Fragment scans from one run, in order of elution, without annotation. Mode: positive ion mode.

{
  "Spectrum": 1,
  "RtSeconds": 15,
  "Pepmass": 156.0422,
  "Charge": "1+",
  "peak_list": [[74.097, 191], [75.100, 9], [96.922, 10], [96.968, 16], [98.919, 11], [110.071, 37], [112.052, 15], [130.063, 123], [131.066, 7], [156.042, 1000]]
}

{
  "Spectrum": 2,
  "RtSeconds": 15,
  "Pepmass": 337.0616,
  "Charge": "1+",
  "peak_list": [[80.948, 391], [82.945, 323], [90.977, 105], [96.922, 1000], [98.919, 73], [104.107, 48], [112.896, 43], [132.003, 93], [135.003, 61], [138.053, 51], [140.068, 98], [150.977, 49], [160.034, 42], [162.050, 63], [164.029, 52], [164.930, 78], [175.045, 54], [176.066, 68], [203.077, 89], [204.024, 197], [217.056, 39], [221.018, 56], [221.087, 43], [233.051, 39], [247.066, 46], [279.055, 107], [280.091, 72], [337.061, 685]]
}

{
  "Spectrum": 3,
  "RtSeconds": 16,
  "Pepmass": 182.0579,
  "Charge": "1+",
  "peak_list": [[100.112, 17], [125.021, 146], [182.058, 1000]]
}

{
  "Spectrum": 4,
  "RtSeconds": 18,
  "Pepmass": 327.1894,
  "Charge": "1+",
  "peak_list": [[80.948, 1000], [82.945, 312], [90.977, 32], [96.922, 606], [98.919, 97], [104.992, 55], [112.896, 30], [114.894, 27], [125.021, 48], [135.003, 174], [140.905, 22], [144.102, 102], [149.020, 36], [150.977, 121], [150.999, 20], [162.951, 118], [166.084, 208], [180.904, 60], [184.059, 24], [184.094, 65], [191.040, 81], [203.026, 22], [203.053, 685], [207.018, 21], [213.003, 29], [234.981, 60], [283.031, 23]]
}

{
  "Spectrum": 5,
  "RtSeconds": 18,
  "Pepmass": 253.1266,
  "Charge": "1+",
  "peak_list": [[74.097, 40], [80.948, 1000], [82.945, 46], [90.976, 51], [112.896, 127], [135.003, 78], [138.906, 82], [140.068, 798], [141.072, 46], [164.930, 34], [196.865, 28], [196.880, 61]]
}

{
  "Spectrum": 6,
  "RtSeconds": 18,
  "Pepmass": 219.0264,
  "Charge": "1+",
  "peak_list": [[60.081, 34], [62.982, 20], [72.081, 46], [80.948, 107], [82.945, 1000], [83.022, 21], [84.081, 29], [84.960, 24], [85.028, 213], [86.097, 20], [90.977, 440], [97.028, 30], [98.920, 23], [142.052, 22], [144.102, 49], [150.979, 22], [154.943, 24], [159.052, 61], [159.067, 27], [160.034, 68], [162.050, 501], [172.952, 54], [174.024, 22], [177.061, 95], [203.054, 84], [219.027, 60]]
}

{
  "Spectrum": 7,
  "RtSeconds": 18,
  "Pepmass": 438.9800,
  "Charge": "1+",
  "peak_list": [[62.982, 33], [80.948, 71], [82.945, 20], [96.922, 28], [112.896, 37], [135.003, 31], [162.050, 27], [191.040, 24], [199.991, 52], [207.014, 27], [255.032, 21], [381.024, 145], [403.007, 1000], [404.010, 108]]
}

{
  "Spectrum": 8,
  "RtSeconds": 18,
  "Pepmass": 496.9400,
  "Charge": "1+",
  "peak_list": [[80.948, 198], [82.945, 101], [96.922, 59], [98.920, 24], [112.896, 90], [114.894, 46], [135.005, 90], [150.979, 44], [162.052, 29], [164.932, 30], [191.043, 51], [198.863, 34], [199.991, 41], [203.056, 38], [207.018, 58], [255.037, 23], [323.026, 23], [331.050, 21], [353.035, 44], [381.023, 194], [402.935, 31], [403.007, 1000], [404.011, 92], [460.966, 264], [461.978, 26], [462.963, 59]]
}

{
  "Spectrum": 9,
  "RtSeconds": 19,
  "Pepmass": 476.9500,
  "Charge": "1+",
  "peak_list": [[62.982, 20], [80.949, 61], [96.922, 247], [98.919, 98], [112.896, 229], [114.893, 111], [135.004, 79], [166.953, 35], [180.904, 61], [191.043, 59], [199.991, 236], [255.032, 71], [269.048, 116], [287.056, 81], [323.026, 70], [331.043, 87], [337.039, 32], [353.036, 45], [359.043, 444], [381.025, 1000], [403.007, 970], [404.011, 139], [405.019, 36], [418.982, 154]]
}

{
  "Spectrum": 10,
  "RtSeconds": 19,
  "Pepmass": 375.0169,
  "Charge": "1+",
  "peak_list": [[80.948, 186], [82.945, 20], [96.923, 11], [104.108, 13], [112.896, 25], [114.894, 6], [135.003, 124], [154.970, 7], [191.043, 11], [196.868, 21], [203.055, 11], [205.974, 13], [210.992, 16], [215.968, 10], [220.000, 5], [229.002, 6], [277.046, 6], [285.022, 80], [286.029, 13], [303.032, 70], [304.039, 5], [317.014, 13], [329.014, 11], [331.022, 12], [338.999, 13], [357.014, 16], [375.016, 1000]]
}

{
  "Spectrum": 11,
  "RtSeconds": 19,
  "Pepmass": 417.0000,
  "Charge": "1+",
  "peak_list": [[62.982, 33], [199.991, 274], [255.032, 89], [269.048, 51], [323.019, 67], [337.035, 63], [353.031, 23], [359.043, 85], [381.025, 1000], [382.028, 113]]
}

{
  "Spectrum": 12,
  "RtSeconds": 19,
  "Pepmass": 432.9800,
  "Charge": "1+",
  "peak_list": [[80.949, 29], [135.003, 56], [204.024, 29], [215.964, 27], [315.080, 29], [337.061, 291], [359.043, 69], [375.025, 24], [396.999, 1000], [398.002, 109], [398.998, 70]]
}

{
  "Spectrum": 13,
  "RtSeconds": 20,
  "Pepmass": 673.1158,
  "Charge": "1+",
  "peak_list": [[132.003, 23], [138.053, 21], [182.042, 21], [199.991, 78], [203.077, 37], [204.024, 90], [217.055, 23], [221.087, 22], [247.066, 31], [279.055, 51], [315.079, 642], [316.082, 84], [337.061, 1000], [338.064, 123], [359.044, 42], [381.025, 394], [382.029, 51], [673.114, 55]]
}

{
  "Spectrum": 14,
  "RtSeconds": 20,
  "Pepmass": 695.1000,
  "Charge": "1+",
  "peak_list": [[112.897, 33], [132.005, 34], [138.054, 32], [199.991, 59], [203.080, 42], [204.027, 105], [257.050, 27], [269.048, 192], [270.054, 23], [279.061, 38], [287.058, 97], [301.042, 39], [315.049, 21], [315.079, 466], [316.084, 56], [337.061, 482], [338.064, 51], [353.033, 92], [358.980, 31], [359.043, 1000], [360.046, 136], [381.031, 38], [397.001, 32], [403.007, 248], [404.016, 25], [695.097, 103]]
}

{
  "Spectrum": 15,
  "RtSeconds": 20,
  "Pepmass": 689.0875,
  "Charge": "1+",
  "peak_list": [[182.042, 28], [263.040, 21], [315.079, 899], [316.082, 111], [331.052, 61], [337.061, 93], [353.035, 1000], [354.038, 133], [355.035, 64], [375.017, 26], [381.023, 25], [396.998, 327], [398.002, 34], [689.082, 43]]
}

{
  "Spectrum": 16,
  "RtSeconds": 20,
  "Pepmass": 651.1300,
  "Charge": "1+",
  "peak_list": [[182.042, 28], [199.991, 27], [204.024, 20], [269.048, 69], [287.058, 33], [315.079, 1000], [316.082, 140], [359.043, 546], [360.046, 67]]
}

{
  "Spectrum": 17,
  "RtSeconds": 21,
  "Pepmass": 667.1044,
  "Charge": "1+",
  "peak_list": [[285.026, 20], [315.044, 21], [315.079, 431], [316.082, 51], [331.053, 147], [332.056, 22], [353.035, 28], [375.015, 1000], [376.018, 115], [377.015, 43]]
}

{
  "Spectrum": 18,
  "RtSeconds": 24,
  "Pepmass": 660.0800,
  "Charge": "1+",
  "peak_list": [[182.045, 45], [257.075, 25], [258.137, 34], [276.143, 105], [315.079, 1000], [316.083, 132], [316.141, 38], [369.002, 115]]
}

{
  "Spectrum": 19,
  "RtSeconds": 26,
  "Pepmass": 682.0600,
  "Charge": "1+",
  "peak_list": [[51.059, 26], [59.980, 28], [70.920, 24], [115.095, 28], [180.140, 30], [291.977, 35], [315.079, 1000], [316.088, 177], [345.985, 39], [389.980, 134], [390.989, 135], [504.756, 31], [531.310, 33], [582.083, 36], [601.007, 33]]
}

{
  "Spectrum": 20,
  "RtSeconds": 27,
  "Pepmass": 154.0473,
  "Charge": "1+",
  "peak_list": [[56.966, 23], [67.055, 32], [72.937, 95], [74.097, 26], [83.060, 33], [90.948, 49], [93.071, 20], [95.060, 57], [109.102, 22], [110.071, 1000], [111.045, 31], [113.072, 22], [113.964, 204], [116.967, 24], [128.952, 22], [130.982, 121], [131.012, 21], [131.974, 113], [132.979, 25], [136.050, 27], [154.049, 194]]
}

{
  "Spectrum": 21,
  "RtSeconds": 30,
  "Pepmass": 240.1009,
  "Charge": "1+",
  "peak_list": [[56.965, 12], [57.070, 6], [84.081, 6], [110.035, 6], [112.038, 13], [128.047, 21], [151.985, 7], [153.053, 7], [172.954, 8], [222.046, 17], [224.091, 12], [240.101, 1000]]
}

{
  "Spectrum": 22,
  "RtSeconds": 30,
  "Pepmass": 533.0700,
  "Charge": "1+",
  "peak_list": [[105.880, 40], [196.978, 44], [215.777, 33], [222.026, 38], [222.047, 152], [236.972, 53], [238.005, 48], [240.056, 40], [251.982, 47], [264.987, 403], [283.002, 40], [324.001, 1000], [325.009, 163], [353.031, 52], [367.998, 180], [369.005, 59], [369.113, 95]]
}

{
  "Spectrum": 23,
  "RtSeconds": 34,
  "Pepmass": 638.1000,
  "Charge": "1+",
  "peak_list": [[114.056, 36], [132.066, 261], [160.060, 1000], [161.065, 55], [213.987, 28], [293.097, 485], [294.105, 38], [340.297, 29], [349.060, 36], [565.026, 39]]
}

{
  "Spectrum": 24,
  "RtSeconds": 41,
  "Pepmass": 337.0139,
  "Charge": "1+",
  "peak_list": [[70.066, 59], [96.930, 64], [116.967, 190], [132.005, 367], [139.983, 58], [142.000, 357], [144.015, 61], [145.877, 57], [156.015, 219], [173.838, 60], [175.047, 85], [195.027, 238], [197.077, 591], [203.080, 328], [204.027, 378], [215.087, 959], [217.058, 72], [233.054, 74], [249.037, 99], [267.045, 1000], [268.050, 259], [279.060, 249], [282.214, 61], [285.061, 257], [293.029, 113], [311.035, 538], [312.044, 67], [317.060, 119]]
}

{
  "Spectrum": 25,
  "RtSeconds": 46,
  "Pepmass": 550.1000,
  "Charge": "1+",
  "peak_list": [[112.100, 45], [146.060, 147], [159.093, 27], [188.071, 1000], [189.077, 131], [205.097, 375], [206.103, 52], [249.062, 20], [302.023, 70], [346.008, 94], [347.018, 37]]
}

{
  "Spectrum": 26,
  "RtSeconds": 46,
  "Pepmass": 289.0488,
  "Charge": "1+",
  "peak_list": [[56.966, 60], [84.961, 64], [174.024, 28], [192.033, 121], [215.053, 75], [217.065, 159], [218.070, 21], [233.062, 53], [235.076, 89], [243.046, 42], [261.028, 49], [261.054, 1000], [262.058, 153], [267.885, 26], [279.064, 339], [280.069, 37], [289.052, 21]]
}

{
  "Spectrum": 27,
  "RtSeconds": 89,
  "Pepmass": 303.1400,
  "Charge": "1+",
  "peak_list": [[98.035, 43], [102.092, 42], [114.056, 50], [192.036, 67], [197.893, 48], [210.047, 259], [236.026, 264], [243.038, 56], [254.034, 446], [263.904, 583], [273.053, 51], [281.920, 56], [286.003, 84], [286.922, 53], [303.140, 1000]]
}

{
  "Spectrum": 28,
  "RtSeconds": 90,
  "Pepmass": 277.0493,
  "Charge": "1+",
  "peak_list": [[55.935, 92], [105.034, 39], [105.070, 35], [117.071, 29], [124.088, 86], [132.082, 42], [146.060, 128], [149.025, 73], [156.013, 34], [169.935, 79], [183.915, 112], [188.071, 202], [189.077, 29], [192.036, 107], [201.925, 122], [203.941, 70], [204.044, 125], [210.044, 309], [213.923, 1000], [214.925, 43], [228.057, 29], [231.933, 232], [236.023, 260], [236.942, 171], [254.033, 438], [254.914, 197], [255.040, 31], [272.924, 121]]
}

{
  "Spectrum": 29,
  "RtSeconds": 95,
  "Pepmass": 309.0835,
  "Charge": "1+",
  "peak_list": [[70.931, 62], [81.071, 62], [81.931, 60], [130.051, 280], [132.013, 102], [132.083, 285], [139.916, 65], [173.031, 106], [263.086, 218], [265.097, 135], [286.923, 165], [309.082, 1000]]
}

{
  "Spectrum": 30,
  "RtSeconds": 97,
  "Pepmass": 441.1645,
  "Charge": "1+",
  "peak_list": [[217.077, 36], [229.077, 22], [247.087, 25], [321.121, 138], [395.159, 1000], [396.163, 192]]
}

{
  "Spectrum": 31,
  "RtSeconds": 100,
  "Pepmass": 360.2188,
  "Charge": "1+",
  "peak_list": [[81.071, 35], [88.057, 28], [102.092, 39], [106.068, 107], [115.040, 44], [123.117, 246], [124.121, 20], [128.089, 107], [145.104, 104], [146.098, 1000], [147.103, 45], [172.115, 49]]
}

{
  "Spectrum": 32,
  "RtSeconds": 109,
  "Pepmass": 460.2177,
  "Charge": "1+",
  "peak_list": [[58.907, 50], [66.092, 47], [70.066, 51], [110.072, 61], [123.118, 400], [145.051, 266], [202.108, 1000], [260.116, 323], [413.428, 68]]
}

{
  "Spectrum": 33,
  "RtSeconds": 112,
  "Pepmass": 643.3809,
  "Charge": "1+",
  "peak_list": [[84.081, 116], [88.028, 27], [102.091, 1000], [103.095, 65], [123.118, 135], [128.108, 43], [184.172, 26], [202.110, 93], [203.058, 31], [260.116, 162], [318.221, 28], [325.222, 31], [342.196, 48], [343.198, 28], [420.721, 35], [643.379, 187]]
}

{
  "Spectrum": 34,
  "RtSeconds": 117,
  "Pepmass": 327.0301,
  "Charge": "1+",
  "peak_list": [[163.009, 57], [181.017, 458], [182.022, 22], [182.998, 31], [183.035, 38], [184.008, 35], [199.028, 889], [200.031, 80], [201.047, 33], [206.011, 77], [217.038, 131], [224.022, 56], [244.979, 152], [262.963, 57], [262.989, 1000], [263.992, 96], [264.991, 39], [280.999, 857], [282.003, 89], [283.001, 32], [286.005, 173], [299.010, 48], [304.015, 129], [305.020, 32]]
}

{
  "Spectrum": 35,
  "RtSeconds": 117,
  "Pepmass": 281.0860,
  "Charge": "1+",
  "peak_list": [[68.050, 37], [92.049, 210], [93.053, 85], [94.065, 28], [95.060, 26], [108.044, 408], [109.048, 165], [110.060, 30], [122.071, 59], [123.075, 20], [124.087, 881], [125.091, 327], [156.011, 292], [157.015, 274], [158.007, 444], [159.011, 31], [186.033, 24], [188.028, 25], [204.044, 633], [205.047, 732], [206.039, 1000], [207.042, 77], [213.113, 83], [214.117, 97], [281.086, 914]]
}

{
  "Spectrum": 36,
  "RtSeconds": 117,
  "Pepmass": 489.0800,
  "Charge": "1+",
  "peak_list": [[102.092, 25], [124.087, 57], [146.071, 26], [156.011, 54], [204.044, 137], [212.118, 306], [213.123, 23], [262.993, 29], [279.090, 354], [280.092, 48], [301.040, 55], [301.072, 1000], [302.075, 144], [303.075, 42]]
}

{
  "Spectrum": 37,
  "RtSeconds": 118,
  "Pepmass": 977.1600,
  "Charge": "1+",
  "peak_list": [[124.088, 68], [144.024, 21], [153.030, 25], [156.013, 74], [204.044, 250], [232.985, 571], [233.991, 24], [279.091, 1000], [280.093, 134], [301.072, 693], [302.074, 127], [511.077, 23], [570.925, 20], [676.225, 24], [938.293, 23]]
}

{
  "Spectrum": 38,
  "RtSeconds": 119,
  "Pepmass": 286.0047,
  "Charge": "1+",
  "peak_list": [[123.118, 24], [163.009, 52], [165.995, 28], [181.017, 413], [182.023, 23], [183.036, 85], [184.007, 68], [185.125, 24], [199.028, 1000], [200.032, 109], [201.047, 58], [217.038, 119], [244.983, 67], [262.964, 37], [262.989, 611], [263.997, 84], [281.000, 548], [282.007, 57], [286.007, 25]]
}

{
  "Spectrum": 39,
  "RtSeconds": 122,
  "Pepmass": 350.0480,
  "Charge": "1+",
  "peak_list": [[50.994, 25], [53.902, 26], [56.923, 24], [90.977, 39], [181.018, 412], [199.028, 878], [200.034, 137], [217.041, 130], [244.981, 106], [262.989, 854], [263.996, 51], [264.992, 48], [280.999, 1000], [281.176, 41], [282.004, 102], [286.005, 289], [304.020, 199], [308.970, 40]]
}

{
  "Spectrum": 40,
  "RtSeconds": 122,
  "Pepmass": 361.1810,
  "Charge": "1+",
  "peak_list": [[57.071, 156], [60.040, 76], [70.066, 104], [128.841, 75], [184.077, 87], [232.987, 201], [241.100, 181], [323.913, 90], [329.152, 175], [330.158, 113], [361.183, 1000]]
}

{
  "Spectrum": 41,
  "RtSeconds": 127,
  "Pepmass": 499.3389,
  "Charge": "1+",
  "peak_list": [[70.066, 27], [84.081, 31], [100.076, 205], [102.091, 670], [103.095, 37], [123.117, 27], [123.839, 23], [142.088, 29], [168.000, 20], [198.149, 1000], [199.153, 151], [276.138, 26], [499.337, 379]]
}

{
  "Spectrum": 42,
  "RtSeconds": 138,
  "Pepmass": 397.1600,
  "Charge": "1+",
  "peak_list": [[361.183, 38], [397.160, 1000]]
}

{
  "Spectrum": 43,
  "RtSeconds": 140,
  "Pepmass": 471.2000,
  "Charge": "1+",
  "peak_list": [[108.044, 39], [113.022, 7], [124.041, 12], [134.061, 6], [156.011, 14], [156.077, 56], [218.026, 12], [254.105, 7], [311.080, 47], [318.068, 12], [353.091, 28], [435.220, 59], [436.232, 12], [471.197, 1000]]
}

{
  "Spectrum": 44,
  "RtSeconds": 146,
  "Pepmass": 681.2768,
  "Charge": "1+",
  "peak_list": [[101.024, 141], [152.071, 934], [153.075, 42], [204.067, 47], [224.107, 379], [250.090, 134], [266.121, 148], [267.117, 438], [268.119, 50], [282.115, 42], [284.128, 224], [285.128, 1000], [286.128, 250], [299.138, 223], [300.146, 49], [301.158, 146], [327.137, 53], [347.145, 50], [348.129, 130], [365.154, 48], [376.126, 123], [383.167, 42], [393.152, 49], [411.107, 50], [411.154, 254], [429.165, 922], [430.169, 264], [454.181, 44]]
}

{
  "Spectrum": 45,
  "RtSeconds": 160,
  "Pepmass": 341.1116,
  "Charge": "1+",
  "peak_list": [[58.020, 116], [90.095, 116], [90.868, 134], [95.978, 106], [145.922, 121], [208.220, 129], [263.090, 125], [279.113, 230], [323.105, 1000], [341.116, 722]]
}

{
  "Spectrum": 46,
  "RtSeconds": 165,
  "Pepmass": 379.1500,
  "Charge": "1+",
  "peak_list": [[56.696, 34], [58.322, 30], [72.272, 37], [73.437, 30], [103.269, 38], [122.808, 47], [124.542, 39], [137.722, 40], [163.461, 38], [169.332, 39], [211.450, 39], [267.122, 40], [379.150, 1000]]
}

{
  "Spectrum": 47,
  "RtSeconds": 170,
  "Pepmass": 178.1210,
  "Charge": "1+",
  "peak_list": [[55.935, 33], [56.050, 35], [56.965, 1000], [58.066, 43], [59.050, 252], [84.960, 41], [88.021, 193], [88.969, 50], [91.055, 41], [97.991, 489], [102.056, 87], [116.002, 525], [119.050, 141], [128.951, 365], [132.959, 22], [134.013, 44], [137.097, 28], [137.988, 24], [139.020, 26], [146.963, 209], [152.072, 23], [152.109, 25], [155.975, 159], [156.977, 25], [162.055, 209], [162.093, 34], [172.955, 24], [174.988, 87]]
}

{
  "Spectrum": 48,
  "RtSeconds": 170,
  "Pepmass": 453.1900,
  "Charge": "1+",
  "peak_list": [[180.122, 10], [184.076, 24], [342.787, 11], [413.276, 20], [417.217, 45], [453.187, 1000]]
}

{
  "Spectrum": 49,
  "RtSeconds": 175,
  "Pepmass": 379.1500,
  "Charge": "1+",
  "peak_list": [[75.071, 48], [206.931, 55], [233.194, 121], [379.150, 1000]]
}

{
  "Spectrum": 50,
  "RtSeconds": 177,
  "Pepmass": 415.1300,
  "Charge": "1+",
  "peak_list": [[57.030, 53], [67.016, 56], [189.947, 65], [193.895, 60], [347.863, 213], [375.856, 109], [393.870, 105], [415.126, 1000]]
}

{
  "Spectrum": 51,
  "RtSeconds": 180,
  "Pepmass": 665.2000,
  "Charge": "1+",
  "peak_list": [[184.076, 29], [323.100, 79], [333.025, 46], [333.062, 1000], [334.065, 163], [335.066, 32], [355.045, 133], [355.126, 101]]
}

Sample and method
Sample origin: Homo sapiens
Instrument: Q Exactive
Preparation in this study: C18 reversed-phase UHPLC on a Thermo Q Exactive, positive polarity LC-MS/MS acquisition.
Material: blood plasma
Method: C18 RP-UHPLC, positive mode, Q Exactive
Dataset: ONR HumanStudy
MassIVE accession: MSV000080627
